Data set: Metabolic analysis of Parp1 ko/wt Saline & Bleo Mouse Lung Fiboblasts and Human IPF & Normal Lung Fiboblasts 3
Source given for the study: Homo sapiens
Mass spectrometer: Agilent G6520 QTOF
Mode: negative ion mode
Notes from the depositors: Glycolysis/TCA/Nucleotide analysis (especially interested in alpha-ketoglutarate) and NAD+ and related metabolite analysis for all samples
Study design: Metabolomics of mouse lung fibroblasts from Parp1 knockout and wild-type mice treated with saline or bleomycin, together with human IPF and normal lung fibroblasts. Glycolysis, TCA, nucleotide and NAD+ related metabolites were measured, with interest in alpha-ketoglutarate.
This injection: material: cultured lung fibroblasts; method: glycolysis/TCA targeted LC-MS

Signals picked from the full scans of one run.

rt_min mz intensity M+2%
16.59 651.114 1.9e3 -
16.59 401.989 1.8e3 -
16.62 635.139 5.4e3 16
16.62 143.046 2.3e3 -
16.64 306.076 2.1e5 7
16.64 328.057 2.2e4 -
16.64 272.088 9.0e3 -
16.64 657.122 1.8e3 -
16.66 386.015 2.9e3 40
16.69 344.031 7.2e3 -
16.69 329.061 3.2e3 -
16.82 667.188 1.8e3 20
16.84 641.209 2.0e3 -
16.94 154.946 2.5e3 -
16.96 286.911 2.4e3 -
16.99 527.167 5.5e3 11
16.99 217.081 3.2e3 -
17.04 526.163 1.8e4 -
17.06 328.113 3.8e4 3
17.06 245.113 2.1e3 -
17.07 399.045 2.2e3 -
17.07 305.097 2.1e3 -
17.07 303.084 2.0e3 -
17.12 189.053 2.5e3 -
17.12 261.067 2.2e3 -
17.14 231.062 2.6e3 -
17.16 188.055 3.1e3 -
17.16 174.041 2.4e3 -
17.16 218.068 2.2e3 -
17.17 210.027 3.2e3 -
17.19 307.111 4.0e4 9
17.19 229.134 7.8e3 -
17.19 333.090 2.6e3 -
17.22 289.101 8.1e3 -
17.22 290.041 2.0e3 -
17.24 187.096 2.4e3 -
17.26 896.015 4.1e3 -
17.26 998.014 3.3e3 -
17.26 147.029 2.6e3 -
17.26 211.001 2.1e3 -
17.27 613.137 2.4e3 -
17.34 115.003 1.7e4 -
17.34 117.018 3.9e3 -
17.36 133.013 8.2e4 1
17.37 275.021 2.4e3 -
17.41 71.014 3.6e3 -
17.41 286.970 2.6e3 -
17.46 112.040 1.9e3 -
17.49 229.011 3.7e4 2
17.49 171.006 6.6e3 -
17.49 236.987 3.8e3 11
17.49 207.069 3.4e3 -
17.51 96.969 1.0e4 -
17.51 138.979 4.5e3 -
17.51 459.029 4.3e3 -
17.52 265.042 1.8e4 -
17.52 489.039 3.4e3 -
17.54 353.048 5.9e4 8
17.54 289.032 6.6e3 -
17.54 495.060 2.2e3 -
17.56 260.025 3.5e3 -
17.56 519.049 2.5e3 -
17.56 154.951 2.5e3 -
17.56 306.989 2.1e3 -
17.56 583.066 2.1e3 -
17.56 198.999 2.1e3 -
17.56 316.979 2.1e3 -
17.57 326.978 8.7e3 11
17.59 378.970 2.1e3 -
17.61 259.022 4.3e4 -
17.61 356.989 8.4e3 9
17.61 363.010 3.6e3 -
17.66 606.072 2.1e4 8
17.66 174.940 3.1e3 -
17.66 784.145 2.2e3 -
17.69 322.044 9.7e3 -
17.69 420.007 1.9e3 -
17.69 431.055 1.8e3 -
17.72 565.045 2.6e4 7
17.72 305.042 2.4e3 -
17.72 288.951 2.1e3 -
17.74 603.001 2.2e3 -
17.74 168.990 1.8e3 -
17.76 664.115 4.6e3 9
17.76 425.078 3.4e3 -
17.76 587.026 2.8e3 -
17.79 333.090 6.2e3 -
17.79 255.113 6.0e3 -
17.81 348.070 1.8e3 -
17.84 346.054 6.9e4 -
17.84 216.997 3.8e3 -
17.84 693.114 2.8e3 -
17.86 324.031 5.1e3 -
17.86 404.013 3.3e3 47
17.87 121.029 3.3e3 -
17.87 670.089 3.0e3 -
17.87 380.987 1.9e3 -
17.89 419.986 2.3e3 -
17.91 323.027 4.5e4 -
17.91 165.019 4.2e3 -
